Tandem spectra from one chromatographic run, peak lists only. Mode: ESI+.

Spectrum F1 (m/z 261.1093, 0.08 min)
143.038;14|146.997;5|149.058;9|176.135;5|192.022;7|196.913;7|223.045;6|236.948;5|261.109;100

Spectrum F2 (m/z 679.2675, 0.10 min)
263.136;6|337.103;64|338.114;5|347.977;5|364.034;4|364.705;4|365.138;100|366.145;21|392.017;6|405.007;5|441.038;10|460.707;5|463.952;4|487.498;5|528.528;6|541.997;7|596.479;10|623.011;5

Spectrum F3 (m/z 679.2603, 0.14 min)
156.914;5|169.044;5|188.947;5|261.108;7|290.937;7|334.098;8|337.105;52|338.104;13|365.135;100|366.137;6|367.143;9|395.977;4|400.836;5|412.872;4|482.043;6|485.968;6|511.989;7|513.120;7|583.177;5|585.888;6|606.830;4|646.725;5

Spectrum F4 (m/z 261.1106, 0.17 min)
154.923;6|164.919;5|174.983;8|209.147;6|216.999;7|219.937;14|259.102;6|261.111;100

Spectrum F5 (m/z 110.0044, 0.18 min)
82.008;100|83.012;5|86.987;78|87.989;12|96.983;11|100.021;91|101.021;24|104.999;72|106.004;9|107.017;5|108.041;4|110.003;48

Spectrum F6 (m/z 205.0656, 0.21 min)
110.024;2|114.053;1|116.046;2|121.025;2|123.073;1|129.099;2|130.050;1|131.052;2|142.049;1|146.044;1|146.060;1|147.045;2|155.014;2|156.061;2|157.204;1|159.019;2|159.083;2|161.093;1|163.025;2|185.037;5|187.073;2|187.102;2|188.049;1|193.016;1|194.042;1|202.055;2|203.051;15|205.066;100

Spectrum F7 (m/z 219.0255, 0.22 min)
110.050;3|114.053;4|126.027;4|126.096;4|127.043;7|128.017;4|130.086;6|143.039;5|145.048;5|156.040;5|157.095;8|159.074;6|160.073;4|167.013;3|169.065;4|174.108;4|175.102;4|182.035;4|184.030;3|186.074;4|191.039;11|200.055;6|200.088;4|201.086;16|202.069;4|203.093;4|209.055;4|219.025;100

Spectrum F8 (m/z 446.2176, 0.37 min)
86.054;5|86.091;11|132.099;100|149.056;14|334.094;5|337.110;5

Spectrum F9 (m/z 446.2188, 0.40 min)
86.092;25|105.032;5|132.098;100|134.036;5|134.104;5|136.029;5|149.057;7|203.059;4|239.100;4|260.107;4|286.064;4|287.059;6|299.047;5|310.013;4|337.101;5|338.103;12|344.003;4|346.199;4|348.077;5|348.153;4|420.111;6|430.142;5

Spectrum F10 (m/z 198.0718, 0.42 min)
105.001;5|106.985;5|122.062;8|125.042;5|126.053;7|128.951;9|134.060;9|135.118;8|137.056;13|140.113;12|145.012;8|147.047;8|149.033;11|150.997;5|156.931;6|158.960;4|183.973;5|198.075;100

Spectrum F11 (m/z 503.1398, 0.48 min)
133.058;5|140.976;6|192.119;6|215.025;5|221.978;5|245.014;7|251.040;5|281.013;8|281.060;5|301.062;5|309.971;5|311.039;5|318.139;6|340.078;5|341.035;6|341.085;19|342.082;5|347.981;8|354.949;5|355.971;6|363.015;6|391.082;5|397.154;5|400.095;6|413.115;6|421.002;5|449.131;6|503.134;100

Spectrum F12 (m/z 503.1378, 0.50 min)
99.041;4|161.019;5|163.083;5|172.112;4|189.023;5|215.089;3|233.986;4|260.052;6|264.028;6|267.040;3|289.057;7|289.128;4|297.000;4|314.970;4|317.097;4|327.073;4|335.004;5|340.073;6|341.086;24|341.122;4|342.096;7|347.997;5|372.081;4|377.050;4|391.053;3|414.112;3|468.867;4|503.138;100

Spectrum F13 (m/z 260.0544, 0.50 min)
109.023;43|114.064;93|141.044;37|142.931;63|172.970;48|173.009;41|173.984;50|191.022;100|194.112;65|195.054;43|200.090;39|201.086;46|205.037;39|214.999;50|215.046;85|231.899;48|234.982;37|235.997;52|242.166;39|244.102;43|246.059;35|247.072;54|252.095;78|260.051;59

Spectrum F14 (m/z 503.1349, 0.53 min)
97.026;5|99.037;5|105.030;5|141.064;6|163.057;3|220.127;4|233.072;5|254.101;5|273.125;5|275.305;4|284.029;4|305.985;4|337.104;3|340.081;6|341.085;22|344.097;10|349.045;5|356.931;4|357.056;4|360.920;3|387.097;4|394.019;5|402.956;4|414.155;4|419.106;6|442.096;3|459.054;5|503.137;100

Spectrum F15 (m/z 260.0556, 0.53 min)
87.078;62|109.025;59|144.988;57|153.052;57|156.071;54|176.949;46|188.047;84|189.121;51|209.017;49|212.004;100|226.986;73|236.006;49

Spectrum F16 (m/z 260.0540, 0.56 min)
84.045;65|103.037;45|115.036;71|119.045;59|127.035;35|130.999;45|142.938;69|165.053;75|172.073;94|192.948;59|203.068;75|216.120;49|217.051;55|231.018;73|258.139;39|260.051;100

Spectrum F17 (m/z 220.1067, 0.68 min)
95.063;8|176.117;100|177.117;15|220.106;32

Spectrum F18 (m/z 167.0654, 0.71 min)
84.954;15|102.968;9|105.028;5|106.046;5|120.062;5|120.077;6|132.020;4|143.044;7|143.987;16|145.057;8|146.053;7|152.034;6|154.025;4|162.004;15|167.066;100

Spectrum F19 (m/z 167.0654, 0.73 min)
87.037;7|120.078;6|120.976;15|125.986;6|140.062;5|143.992;10|145.019;7|146.992;5|152.040;7|163.023;8|167.067;100

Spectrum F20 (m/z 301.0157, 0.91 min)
99.041;5|117.996;5|157.084;5|167.892;5|186.054;4|186.091;22|187.097;6|191.023;7|211.089;5|212.987;5|221.010;4|221.058;100|221.089;7|222.062;25|223.055;20|224.058;7|228.963;5|247.084;5|267.057;6

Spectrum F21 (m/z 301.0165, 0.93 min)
133.081;4|157.082;5|185.082;8|186.090;15|219.044;6|221.058;100|222.063;12|223.055;18|241.102;4|301.016;11

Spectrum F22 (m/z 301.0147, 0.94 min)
185.080;7|186.089;15|221.058;100|222.059;6|223.059;16|301.018;11

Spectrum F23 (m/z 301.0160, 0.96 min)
157.081;7|185.081;11|186.089;18|221.057;100|222.059;13|223.053;10|301.013;21

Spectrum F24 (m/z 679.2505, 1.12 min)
155.064;5|318.963;4|337.106;48|338.106;11|339.096;7|365.134;100|366.141;34|367.239;6|414.911;5|505.451;6|518.331;5|546.837;4|565.034;5|573.065;5|635.176;4

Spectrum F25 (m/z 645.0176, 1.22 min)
184.997;12|242.043;14|316.148;23|337.101;62|349.921;12|357.915;13|365.136;10|382.859;22|465.831;11|491.935;21|493.085;18|524.144;12|526.224;14|533.420;17|535.083;13|546.917;17|554.478;16|555.148;12|571.768;21|581.552;18|624.944;15|645.013;100

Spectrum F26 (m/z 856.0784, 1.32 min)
227.065;5|233.033;9|233.079;100|234.081;5|235.014;6|235.056;89|236.057;15|318.843;5|376.980;9|377.046;5|384.954;5|437.097;6|506.287;10|508.987;5|536.962;7|542.559;10|543.005;7|545.293;8|546.079;6|554.940;6|591.379;6|644.007;38|705.956;5|725.024;6|754.923;6|798.628;6|846.609;6|846.957;5

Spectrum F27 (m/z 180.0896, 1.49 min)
125.081;7|134.938;6|141.017;5|144.059;6|152.952;5|156.989;7|157.032;6|157.977;5|158.972;6|162.080;7|171.084;100|172.974;7|176.977;8|180.089;93

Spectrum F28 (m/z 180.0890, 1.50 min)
114.971;5|125.095;7|133.050;4|135.054;5|138.931;4|143.105;8|147.035;5|157.045;6|161.058;9|164.157;5|171.084;100|172.083;10|173.078;11|180.088;95

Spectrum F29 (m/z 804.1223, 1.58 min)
182.999;5|183.098;100|184.099;11|185.046;5|233.077;4|502.976;4|518.586;5|587.331;6|595.050;4|644.013;24|645.029;4|672.998;5

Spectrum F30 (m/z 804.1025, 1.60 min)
183.097;100|184.095;6|261.109;4|422.881;7|444.016;7|506.468;5|507.000;4|514.947;4|523.028;5|552.909;6|557.970;5|571.415;6|621.019;4|644.009;17|644.974;4|645.016;10|650.932;7|654.747;8|661.452;6|703.151;5

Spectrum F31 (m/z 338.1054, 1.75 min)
181.081;47|182.090;3|183.092;3|257.094;3|263.085;2|268.956;2|282.086;2|321.281;2|338.109;100

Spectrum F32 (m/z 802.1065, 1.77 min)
166.916;6|181.081;100|182.047;5|182.090;5|183.102;13|184.100;7|197.080;5|235.087;7|237.077;5|366.171;6|394.149;4|412.976;4|581.910;6|584.626;4|593.831;5|597.907;5|602.039;6|633.761;5|644.005;22|662.910;8|674.600;6|729.802;4|731.737;4|768.018;5

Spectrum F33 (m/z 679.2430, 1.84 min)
259.062;4|337.103;29|338.082;5|338.115;15|340.293;5|353.122;4|365.085;5|365.138;100|366.082;4|366.144;49|367.139;17|415.112;4|432.955;5|433.137;4|464.448;6|473.995;5|476.008;5|500.519;4|500.992;5|522.548;7|523.119;6|549.065;5|583.220;4|597.886;5|619.356;4

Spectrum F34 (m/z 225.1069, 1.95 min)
111.109;5|122.098;5|165.053;7|175.059;6|182.947;6|184.963;5|185.069;10|189.060;9|193.048;10|202.975;9|207.134;5|213.072;9|219.875;6|225.109;100

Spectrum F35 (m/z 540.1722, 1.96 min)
151.037;5|189.044;8|225.105;9|226.128;7|273.036;7|303.085;100|304.085;20|315.093;6|333.096;4|337.105;97|338.108;41|341.027;5|342.089;6|342.156;4|344.121;5|361.073;5|365.147;12|367.146;5|416.099;4|435.131;32|436.130;9|484.869;5|490.782;5|501.582;7|504.965;6|520.268;5|531.152;5|538.220;4

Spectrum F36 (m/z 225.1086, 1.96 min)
97.019;5|123.079;5|127.069;7|159.966;8|172.974;4|182.964;5|189.128;6|195.958;7|202.085;5|215.011;7|225.108;100

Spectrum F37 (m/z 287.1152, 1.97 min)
81.065;6|86.996;8|105.029;8|115.073;6|128.044;7|156.067;7|169.155;7|180.105;5|184.073;9|189.060;7|192.966;10|192.988;8|210.886;9|215.019;9|227.177;8|267.242;11|285.132;9|287.116;100

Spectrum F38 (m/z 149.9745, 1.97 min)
93.015;22|105.029;90|106.033;30|122.856;23|130.040;30|149.975;100

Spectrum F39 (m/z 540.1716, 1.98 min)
151.016;6|225.110;12|303.087;100|304.091;10|305.094;7|337.105;37|338.113;10|435.128;8

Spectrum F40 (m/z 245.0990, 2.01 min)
125.019;7|139.103;8|169.015;4|182.116;6|189.037;6|201.113;8|202.076;9|245.100;100

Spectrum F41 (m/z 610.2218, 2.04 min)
123.038;6|147.041;6|152.040;6|156.070;8|159.065;9|159.086;7|176.101;31|267.121;9|303.085;100|304.090;35|305.025;6|322.068;7|324.114;7|337.106;16|353.112;6|355.103;7|365.133;9|389.089;7|435.130;43|436.136;14|498.084;6|506.680;8|514.991;7|532.197;7|573.067;7|595.353;8|607.160;8|610.222;13

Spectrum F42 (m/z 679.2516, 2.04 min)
110.067;5|201.077;5|244.089;5|283.112;4|301.074;9|320.073;5|327.143;4|334.722;4|337.106;39|338.107;14|365.068;7|365.135;100|366.139;28|391.090;5|453.026;4|501.136;4|520.276;5|528.109;4|530.053;4|540.369;4|560.993;5|578.902;4|579.156;4|579.609;5|591.124;4|642.078;4|667.298;4

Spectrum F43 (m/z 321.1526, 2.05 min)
134.040;5|155.033;7|163.073;8|174.989;9|179.100;5|189.098;6|204.021;5|206.992;5|213.041;5|216.024;9|221.149;6|225.035;6|230.013;6|243.034;5|243.059;5|249.041;5|252.889;6|257.140;5|261.113;5|269.029;5|284.078;5|303.140;61|304.141;16|305.132;7|306.041;5|321.153;100

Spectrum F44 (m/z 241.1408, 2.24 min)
98.972;6|126.096;7|129.069;5|135.077;4|141.053;11|146.971;5|167.109;8|173.011;4|176.115;5|179.145;6|183.062;5|187.080;6|207.135;7|211.022;10|212.082;10|213.041;6|217.052;8|222.073;7|225.148;6|239.020;5|239.116;5|241.142;100

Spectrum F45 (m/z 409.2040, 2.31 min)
129.064;3|161.043;3|181.083;4|185.086;3|195.065;3|209.085;5|214.080;3|223.097;3|223.129;3|225.105;4|233.100;6|233.126;4|241.122;3|251.125;8|266.180;3|302.101;3|303.134;4|347.163;4|355.068;3|358.990;4|365.151;5|391.077;5|391.139;3|391.198;12|392.190;3|407.155;7|407.188;8|409.202;100

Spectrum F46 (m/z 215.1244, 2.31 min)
110.037;12|130.120;7|133.100;7|135.080;8|139.076;7|150.063;7|150.090;9|155.105;16|169.063;9|176.058;8|181.121;28|187.961;7|195.076;8|195.093;9|197.095;7|197.124;7|198.149;58|199.094;6|200.096;9|205.060;11|213.101;11|215.126;100

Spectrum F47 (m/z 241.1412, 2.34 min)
99.036;6|121.094;5|123.036;4|126.051;14|127.075;5|149.082;4|156.070;4|161.137;4|164.078;5|165.091;5|183.101;4|185.983;3|194.123;3|197.125;7|199.068;7|202.063;6|205.123;3|209.039;4|219.072;5|222.078;4|223.137;3|239.182;3|241.138;100

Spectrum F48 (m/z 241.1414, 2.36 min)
121.097;5|126.051;29|132.100;8|139.072;7|143.105;6|151.070;6|161.058;11|163.078;7|164.079;5|165.125;6|168.107;8|175.977;5|183.101;5|195.024;6|197.124;17|207.131;8|212.084;4|223.080;6|223.105;11|224.135;5|241.139;100

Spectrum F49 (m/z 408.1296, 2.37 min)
85.007;8|106.025;31|108.082;9|109.021;14|121.035;7|123.075;9|124.036;75|125.033;7|127.039;15|141.048;11|145.074;7|171.066;9|218.041;9|222.020;6|224.071;8|229.118;7|250.068;53|268.081;92|269.083;9|275.081;8|299.133;7|322.078;7|363.159;7|378.119;6|389.142;8|400.125;7|402.045;7|408.131;100

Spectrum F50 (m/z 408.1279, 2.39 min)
84.076;22|106.023;44|124.042;22|171.046;23|178.961;16|179.132;17|191.070;17|209.078;20|226.074;17|249.107;19|250.070;73|254.078;15|257.077;22|268.082;17|274.969;23|278.164;36|283.025;17|302.106;20|305.138;15|311.094;16|341.137;31|345.159;17|349.182;22|390.092;19|391.197;19|391.251;20|397.147;26|408.130;100

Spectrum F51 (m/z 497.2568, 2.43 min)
149.062;5|179.040;4|181.042;7|213.112;4|227.097;5|245.041;4|251.097;4|253.132;5|262.102;6|281.139;8|283.149;11|285.142;5|291.121;5|295.155;6|303.119;4|337.100;4|359.135;5|371.147;4|385.087;4|404.148;4|409.049;4|431.098;5|453.200;21|453.246;5|479.251;29|495.156;10|495.251;8|497.256;100

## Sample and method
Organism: Homo sapiens
Mass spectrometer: maXis
Sample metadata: clinical group: healthy; material: skin
Study: DrugMetabolism
Tags: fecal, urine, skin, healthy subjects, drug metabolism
